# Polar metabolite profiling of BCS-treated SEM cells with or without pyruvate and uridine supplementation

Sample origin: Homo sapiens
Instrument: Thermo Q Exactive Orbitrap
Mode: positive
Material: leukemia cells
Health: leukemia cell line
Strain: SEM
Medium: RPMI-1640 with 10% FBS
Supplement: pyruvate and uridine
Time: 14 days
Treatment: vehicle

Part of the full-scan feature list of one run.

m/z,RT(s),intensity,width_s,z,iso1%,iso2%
497.950,920,6.9e4,18,-,-,-
846.912,920,6.1e4,12,-,-,-
472.910,920,5.6e4,22,-,-,-
429.998,922,3.0e5,15,1,17,8
434.953,922,1.7e5,15,1,17,-
284.196,922,7.1e4,42,-,-,-
868.895,922,5.5e4,14,-,-,-
456.936,923,3.0e5,22,-,-,-
478.918,923,4.4e4,23,-,-,-
116.045,925,1.7e5,40,-,-,-
134.056,925,1.1e5,46,-,-,-
233.174,928,4.8e4,468,-,-,-
296.044,929,5.2e4,116,-,-,-
87.104,937,4.5e4,73,-,-,-
234.133,942,1.3e5,488,-,-,-
798.991,954,9.9e4,23,1,38,25
180.044,970,5.5e4,346,-,-,-
72.081,973,2.6e5,284,-,-,-
89.107,973,2.5e5,256,-,-,-
141.138,990,7.9e4,506,-,-,-
158.165,995,5.0e5,75,1,9,-
176.103,995,1.9e5,26,-,-,-
139.018,995,1.0e5,405,-,-,-
378.898,1001,4.6e4,112,-,-,-
420.998,1006,5.6e4,19,-,-,-
311.944,1006,5.3e4,125,-,-,-
233.967,1006,4.7e4,132,-,-,-
82.013,1006,4.1e4,306,-,-,-
97.991,1007,7.9e4,407,-,-,-
452.879,1009,6.2e4,120,-,-,-
367.091,1013,6.1e4,89,-,-,-
164.103,1016,7.6e4,48,-,-,-
375.935,1018,6.8e4,128,-,-,-
709.928,1018,4.4e4,33,-,-,-
351.935,1020,8.5e4,125,-,-,-
274.993,1029,6.1e4,131,-,-,-
274.943,1031,3.9e4,76,-,-,-
374.901,1040,1.4e5,86,-,-,-
273.959,1040,4.5e4,86,-,-,-
143.039,1045,1.6e5,120,-,-,-
